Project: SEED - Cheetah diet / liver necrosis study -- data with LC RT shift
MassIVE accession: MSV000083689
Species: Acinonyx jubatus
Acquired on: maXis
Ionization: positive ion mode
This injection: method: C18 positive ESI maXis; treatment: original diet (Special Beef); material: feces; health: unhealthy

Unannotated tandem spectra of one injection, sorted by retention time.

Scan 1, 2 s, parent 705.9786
(602.024;21)
(603.024;6)
(644.012;100)
(645.014;13)
(705.981;29)

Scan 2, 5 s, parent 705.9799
(602.023;28)
(644.011;100)
(645.013;11)
(685.976;6)
(705.981;38)

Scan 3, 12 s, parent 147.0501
(68.983;55)
(69.983;7)
(70.980;11)
(83.031;5)
(84.960;100)
(86.957;5)
(86.993;51)
(87.992;6)
(88.952;5)
(88.990;5)
(96.989;9)
(99.028;5)
(102.970;12)
(105.004;25)
(107.003;6)
(117.038;5)
(123.014;6)
(135.048;6)

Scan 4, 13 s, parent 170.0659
(68.983;73)
(69.983;10)
(70.981;9)
(82.013;10)
(84.960;78)
(86.993;100)
(87.994;9)
(88.991;12)
(95.061;11)
(96.988;18)
(99.029;12)
(105.003;55)
(107.001;7)
(110.009;28)
(117.039;10)
(123.014;13)
(128.019;33)
(129.023;8)

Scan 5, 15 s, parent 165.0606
(70.979;3)
(80.052;3)
(82.014;3)
(84.082;11)
(84.960;100)
(95.061;10)
(97.990;3)
(100.022;3)
(102.969;5)
(105.003;3)
(117.038;3)
(123.068;3)
(124.053;4)
(138.991;3)
(147.991;3)

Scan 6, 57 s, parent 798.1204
(132.044;3)
(132.082;7)
(159.092;11)
(160.076;100)
(161.081;10)
(177.103;62)
(178.104;10)
(622.028;8)

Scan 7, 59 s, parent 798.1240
(132.045;6)
(132.081;3)
(134.061;3)
(159.093;9)
(160.076;100)
(161.079;15)
(177.103;52)
(178.108;4)
(622.031;11)
(644.015;3)

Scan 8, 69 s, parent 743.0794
(122.058;17)
(210.053;8)
(558.018;5)
(622.030;5)
(644.007;100)
(645.009;16)
(695.969;5)

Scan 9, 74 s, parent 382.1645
(84.961;6)
(138.022;8)
(156.034;10)
(174.045;6)
(184.028;93)
(185.031;5)
(202.038;100)
(203.043;5)
(220.049;26)
(283.096;19)
(284.103;2)
(301.105;2)

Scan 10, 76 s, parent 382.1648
(84.961;8)
(138.023;6)
(156.033;11)
(174.045;6)
(184.028;100)
(185.032;9)
(192.055;3)
(202.039;94)
(203.042;8)
(220.050;27)
(255.102;3)
(283.095;25)
(301.107;6)

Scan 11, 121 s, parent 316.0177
(110.072;4)
(136.063;5)
(201.043;4)
(210.973;64)
(211.979;5)
(214.966;4)
(228.984;52)
(229.986;10)
(230.981;7)
(237.990;4)
(246.995;69)
(247.997;9)
(248.994;5)
(262.967;9)
(265.005;100)
(266.007;8)
(267.010;5)
(283.015;17)

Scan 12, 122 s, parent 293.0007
(91.059;5)
(155.016;6)
(210.972;62)
(212.967;5)
(228.986;57)
(229.989;5)
(246.994;54)
(247.997;6)
(248.996;7)
(265.004;100)
(267.002;10)
(268.999;5)
(283.016;24)

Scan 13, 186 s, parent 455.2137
(116.071;12)
(122.059;2)
(133.076;2)
(161.072;2)
(166.051;3)
(179.082;2)
(195.076;77)
(196.080;9)
(213.087;3)
(223.071;100)
(224.074;12)
(232.145;3)
(294.145;7)
(322.139;5)

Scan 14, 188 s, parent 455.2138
(70.067;5)
(116.071;17)
(128.072;3)
(129.103;5)
(136.064;4)
(144.081;3)
(145.033;3)
(161.071;4)
(166.050;6)
(195.077;84)
(196.079;7)
(213.088;4)
(223.071;100)
(224.074;16)
(294.145;10)
(295.148;5)
(322.142;6)
(323.140;3)

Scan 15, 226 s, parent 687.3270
(72.082;6)
(104.053;15)
(136.077;6)
(159.059;24)
(162.055;9)
(189.069;14)
(206.117;26)
(211.144;8)
(231.169;15)
(234.112;28)
(261.123;12)
(267.116;37)
(288.138;11)
(293.095;100)
(294.099;17)
(392.163;22)
(456.723;6)
(523.258;8)

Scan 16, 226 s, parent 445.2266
(86.097;2)
(120.081;3)
(184.090;57)
(185.097;34)
(186.097;4)
(188.107;12)
(201.115;10)
(202.122;11)
(216.138;100)
(217.142;16)
(342.164;11)
(401.237;20)
(402.238;5)

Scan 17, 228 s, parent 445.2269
(86.098;4)
(120.083;2)
(184.090;71)
(185.097;33)
(186.096;5)
(187.095;2)
(188.108;15)
(201.115;13)
(202.122;17)
(216.138;100)
(217.141;17)
(229.151;2)
(342.165;10)
(401.236;19)
(402.240;9)

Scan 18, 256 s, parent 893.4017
(149.132;3)
(173.092;2)
(271.204;19)
(272.208;4)
(283.208;4)
(295.205;5)
(301.223;2)
(313.216;14)
(314.218;4)
(331.226;100)
(332.231;32)
(333.237;3)
(349.237;47)
(350.241;11)
(622.021;2)
(637.322;2)

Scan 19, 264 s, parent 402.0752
(137.023;4)
(199.075;4)
(227.069;4)
(255.065;100)
(256.068;16)
(274.038;36)
(275.045;7)
(283.045;21)
(284.050;5)
(293.012;31)
(294.013;4)
(295.025;4)
(311.023;31)
(312.028;5)
(329.032;40)
(330.036;7)
(331.046;4)
(347.042;5)

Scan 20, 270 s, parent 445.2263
(154.133;8)
(184.090;7)
(185.097;6)
(188.107;20)
(189.109;5)
(202.122;23)
(203.127;3)
(216.103;8)
(216.138;100)
(217.141;23)
(233.087;11)
(294.162;6)
(326.131;4)
(327.139;11)
(328.147;3)
(342.167;4)
(401.236;33)
(402.241;8)

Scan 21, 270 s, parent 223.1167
(95.060;6)
(125.015;7)
(126.025;25)
(127.032;14)
(145.088;10)
(146.060;5)
(170.074;12)
(172.076;4)
(173.083;15)
(174.091;100)
(175.094;15)
(185.097;8)
(187.098;6)
(188.107;22)
(202.123;95)
(203.126;11)
(205.053;7)
(220.079;13)

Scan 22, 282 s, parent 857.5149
(227.103;8)
(273.076;35)
(286.178;9)
(311.021;18)
(347.043;29)
(348.045;10)
(356.140;13)
(365.052;36)
(447.057;11)
(530.302;33)
(531.313;13)
(569.105;11)
(583.091;81)
(584.094;28)
(601.100;100)
(602.107;32)
(625.382;11)
(643.387;9)

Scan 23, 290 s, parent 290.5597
(121.013;5)
(129.069;4)
(137.011;5)
(145.027;4)
(149.023;10)
(153.009;7)
(155.024;6)
(165.079;4)
(169.061;6)
(200.057;4)
(215.069;5)
(229.052;8)
(232.037;4)
(243.065;4)
(257.048;4)
(265.076;4)
(271.060;100)
(272.066;18)

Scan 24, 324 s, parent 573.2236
(102.058;2)
(142.939;3)
(164.918;4)
(166.086;24)
(180.100;6)
(283.062;18)
(284.061;3)
(430.122;3)
(435.248;2)
(447.238;2)
(448.139;100)
(448.246;2)
(449.143;28)
(450.145;9)
(451.167;3)
(463.253;2)
(554.241;2)
(571.209;2)

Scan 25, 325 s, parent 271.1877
(93.067;4)
(271.187;100)

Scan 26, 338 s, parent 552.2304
(161.132;7)
(175.148;5)
(201.163;6)
(395.227;82)
(396.229;22)
(413.237;82)
(414.240;26)
(431.246;31)
(432.247;9)
(449.258;9)
(493.194;100)
(494.196;29)
(495.195;10)
(511.205;91)
(512.207;30)
(513.206;8)
(529.214;34)
(530.219;13)

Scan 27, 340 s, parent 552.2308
(180.102;8)
(357.279;8)
(395.225;81)
(396.231;20)
(413.235;92)
(414.240;23)
(431.249;36)
(432.251;9)
(449.257;9)
(493.193;81)
(494.196;23)
(511.203;100)
(512.207;31)
(513.205;10)
(529.213;88)
(530.219;31)
(547.224;18)
(548.229;6)

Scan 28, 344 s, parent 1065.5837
(180.103;22)
(303.171;100)
(304.172;21)
(468.252;22)
(469.255;7)
(592.316;4)
(593.335;25)
(594.330;14)
(595.357;4)
(653.131;5)

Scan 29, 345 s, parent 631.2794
(180.102;20)
(303.171;9)
(329.117;62)
(330.117;10)
(341.116;9)
(347.128;81)
(348.133;16)
(359.130;13)
(365.139;58)
(366.141;10)
(377.141;6)
(382.128;6)
(401.136;8)
(452.187;15)
(506.197;23)
(508.212;37)
(509.216;10)
(631.280;100)

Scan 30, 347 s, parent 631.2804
(180.101;18)
(303.176;6)
(329.119;75)
(330.121;13)
(341.117;9)
(347.130;95)
(348.131;19)
(359.127;8)
(365.139;57)
(366.141;12)
(377.137;6)
(401.138;7)
(452.188;13)
(506.197;17)
(507.201;9)
(508.210;37)
(509.216;13)
(631.281;100)
